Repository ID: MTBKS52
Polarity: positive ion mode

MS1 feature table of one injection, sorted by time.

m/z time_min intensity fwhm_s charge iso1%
110.023 5.01 1.7e1 24 - -
189.092 5.02 1.5e1 4 - -
141.965 5.04 4.5e1 4 - -
186.960 5.04 3.4e1 7 - -
102.022 5.04 1.7e1 7 - -
139.989 5.04 1.2e1 5 - -
493.108 5.06 1.9e1 3 - -
656.153 5.06 1.5e1 4 - -
130.015 5.07 2.0e1 11 - -
143.962 5.07 8.1e0 5 - -
111.991 5.08 2.5e1 6 - -
154.991 5.09 1.8e1 5 - -
117.961 5.09 1.1e1 5 - -
159.970 5.11 9.4e0 4 - -
171.997 5.12 1.1e1 2 - -
126.966 5.12 8.1e0 3 - -
141.964 5.12 4.4e1 20 - -
569.151 5.13 3.9e1 4 - -
186.953 5.13 3.5e1 3 - -
787.146 5.13 2.6e1 3 - -
145.934 5.13 1.7e1 6 - -
117.935 5.13 6.1e0 6 - -
594.233 5.14 3.3e1 4 - -
139.996 5.16 1.6e1 3 - -
639.146 5.17 4.6e1 4 - -
102.021 5.17 1.3e1 4 - -
112.963 5.17 9.7e0 5 - -
111.995 5.19 1.6e1 4 - -
655.163 5.20 9.1e0 5 - -
114.978 5.22 1.3e1 5 - -
111.527 5.23 6.7e0 5 - -
139.991 5.23 1.0e1 8 - -
169.981 5.24 1.7e1 7 - -
111.988 5.25 2.0e1 4 - -
303.875 5.25 1.0e1 9 - -
171.990 5.26 1.7e1 4 - -
858.148 5.28 1.9e1 5 - -
525.094 5.29 2.9e1 3 - -
111.991 5.29 1.6e1 4 - -
1040.098 5.29 3.5e1 2 - -
589.048 5.29 2.7e1 4 - -
766.237 5.29 1.2e1 5 - -
126.964 5.29 1.0e1 8 - -
590.037 5.30 3.7e1 4 - -
757.135 5.30 2.7e1 4 - -
137.968 5.30 7.1e0 5 - -
158.005 5.31 3.3e1 11 - -
464.100 5.32 4.1e1 3 - -
507.083 5.33 1.4e1 3 - -
117.966 5.34 1.1e1 5 - -
159.961 5.34 1.0e1 4 - -
100.518 5.34 1.0e1 6 - -
845.158 5.34 4.6e1 5 - -
111.986 5.34 1.7e1 5 - -
145.931 5.34 1.2e1 5 - -
137.101 5.34 1.1e1 4 - -
110.025 5.35 2.1e1 13 - -
149.137 5.35 1.4e1 4 - -
111.528 5.36 6.8e0 6 - -
859.113 5.38 1.3e1 6 - -
156.973 5.38 1.2e1 4 - -
112.020 5.39 2.2e1 15 - -
100.514 5.40 1.2e1 6 - -
184.985 5.40 8.1e0 6 - -
111.991 5.40 2.3e1 5 - -
171.996 5.40 1.4e1 10 - -
347.071 5.41 1.3e1 3 - -
143.966 5.41 1.1e1 4 - -
145.927 5.43 1.1e1 4 - -
115.968 5.44 1.5e1 8 - -
159.967 5.45 1.6e1 7 - -
143.051 5.45 8.1e0 10 - -
169.979 5.46 1.6e1 4 - -
158.006 5.47 3.9e1 23 - -
112.965 5.47 1.7e1 10 - -
128.954 5.48 5.0e1 6 - -
186.956 5.48 4.6e1 13 - -
154.992 5.48 1.7e1 8 - -
156.967 5.48 1.3e1 2 - -
102.015 5.49 1.6e1 3 - -
744.157 5.50 4.4e1 4 - -
102.023 5.50 1.9e1 6 - -
241.885 5.51 1.0e1 4 - -
514.106 5.52 1.3e1 3 - -
771.128 5.52 1.1e1 4 - -
773.177 5.52 1.0e1 4 - -
125.970 5.53 7.1e0 4 - -
759.162 5.54 3.0e1 3 - -
110.026 5.54 1.8e1 3 - -
711.135 5.54 1.6e1 5 - -
131.977 5.54 5.7e0 4 - -
139.997 5.55 1.4e1 8 - -
130.014 5.56 1.8e1 13 - -
171.993 5.56 1.5e1 5 - -
803.185 5.56 7.1e0 4 - -
836.231 5.57 1.1e1 4 - -
110.021 5.58 1.8e1 8 - -
100.515 5.58 1.1e1 7 - -
129.959 5.59 8.1e0 5 - -
141.965 5.60 4.5e1 6 - -
116.979 5.60 7.1e0 4 - -
102.019 5.61 2.1e1 14 - -
156.963 5.62 1.0e1 6 - -
143.048 5.63 8.9e0 5 - -
186.954 5.64 4.7e1 5 - -
721.171 5.65 9.6e0 3 - -
142.965 5.65 6.1e0 5 - -
111.990 5.66 3.0e1 14 - -
110.025 5.66 2.0e1 5 - -
599.249 5.67 1.2e1 4 - -
766.210 5.67 8.1e0 3 - -
659.126 5.69 3.4e1 4 - -
159.964 5.69 1.3e1 7 - -
117.938 5.69 9.1e0 5 - -
769.166 5.69 6.1e0 3 - -
115.975 5.71 1.2e1 4 - -
156.967 5.72 1.5e1 5 - -
493.105 5.73 2.7e1 4 - -
114.970 5.73 1.1e1 5 - -
186.957 5.73 5.0e1 19 - -
579.096 5.73 2.1e1 3 - -
154.995 5.73 1.9e1 7 - -
171.993 5.74 1.5e1 5 - -
141.961 5.76 4.6e1 4 - -
213.144 5.77 2.9e1 3 - -
330.065 5.78 2.1e1 4 - -
100.515 5.78 1.0e1 3 - -
467.023 5.78 1.0e1 4 - -
112.964 5.78 1.1e1 4 - -
184.979 5.78 1.0e1 6 - -
111.524 5.78 1.0e1 8 - -
111.987 5.79 2.2e1 6 - -
181.992 5.79 9.9e0 4 - -
236.934 5.81 1.0e1 8 - -
171.994 5.83 1.8e1 6 - -
143.051 5.83 9.0e0 4 - -
131.972 5.83 6.1e0 5 - -
165.982 5.83 6.1e0 3 - -
100.018 5.84 6.1e0 5 - -
139.997 5.85 9.9e0 4 - -
226.060 5.86 1.1e1 4 - -
165.021 5.87 1.7e1 3 - -
111.524 5.87 6.9e0 4 - -
236.168 5.89 1.0e1 4 - -
171.149 5.89 1.1e1 3 - -
143.044 5.89 9.7e0 4 - -
110.025 5.90 1.7e1 8 - -
832.177 5.90 1.3e1 4 - -
158.004 5.91 3.3e1 6 - -
111.520 5.91 7.1e0 4 - -
801.171 5.94 8.1e0 5 - -
130.012 5.95 2.1e1 12 - -
100.517 5.95 1.2e1 6 - -
149.961 5.99 8.1e0 5 - -
158.007 6.00 3.5e1 3 - -
169.982 6.03 1.6e1 8 - -
111.988 6.04 2.6e1 11 - -
110.023 6.05 2.0e1 5 - -
208.933 6.05 6.1e0 6 - -
126.968 6.05 5.8e0 5 - -
775.149 6.05 2.7e1 5 - -
469.093 6.05 2.5e1 3 - -
100.518 6.06 1.2e1 4 - -
102.018 6.07 1.8e1 16 - -
112.958 6.07 1.1e1 6 - -
111.527 6.07 9.1e0 8 - -
186.959 6.08 4.5e1 6 - -
659.163 6.08 3.3e1 4 - -
130.013 6.08 2.1e1 7 - -
169.974 6.10 2.1e1 5 - -
114.975 6.11 1.6e1 4 - -
527.125 6.11 1.5e1 4 - -
126.957 6.11 6.1e0 4 - -
171.997 6.12 1.7e1 5 - -
761.136 6.12 1.1e1 5 - -
102.022 6.13 1.4e1 8 - -
258.876 6.13 6.8e0 7 - -
691.160 6.14 1.7e1 3 - -
509.120 6.14 8.1e0 6 - -
113.017 6.14 7.1e0 5 - -
186.958 6.16 4.1e1 3 - -
139.986 6.17 9.1e0 4 - -
126.963 6.17 6.1e0 4 - -
821.165 6.19 8.1e0 3 - -
111.987 6.20 2.5e1 8 - -
557.129 6.22 2.6e1 4 - -
112.018 6.22 2.2e1 5 - -
169.978 6.22 1.8e1 12 - -
149.958 6.22 1.2e1 5 - -
110.023 6.23 2.0e1 12 - -
115.969 6.23 1.5e1 6 - -
159.965 6.23 1.2e1 4 - -
143.967 6.26 1.2e1 4 - -
143.040 6.26 1.2e1 6 - -
117.936 6.27 1.0e1 7 - -
100.513 6.27 1.6e1 17 - -
139.993 6.27 1.5e1 6 - -
126.963 6.27 7.1e0 6 - -
111.990 6.28 2.2e1 5 - -
182.982 6.28 1.7e1 5 - -
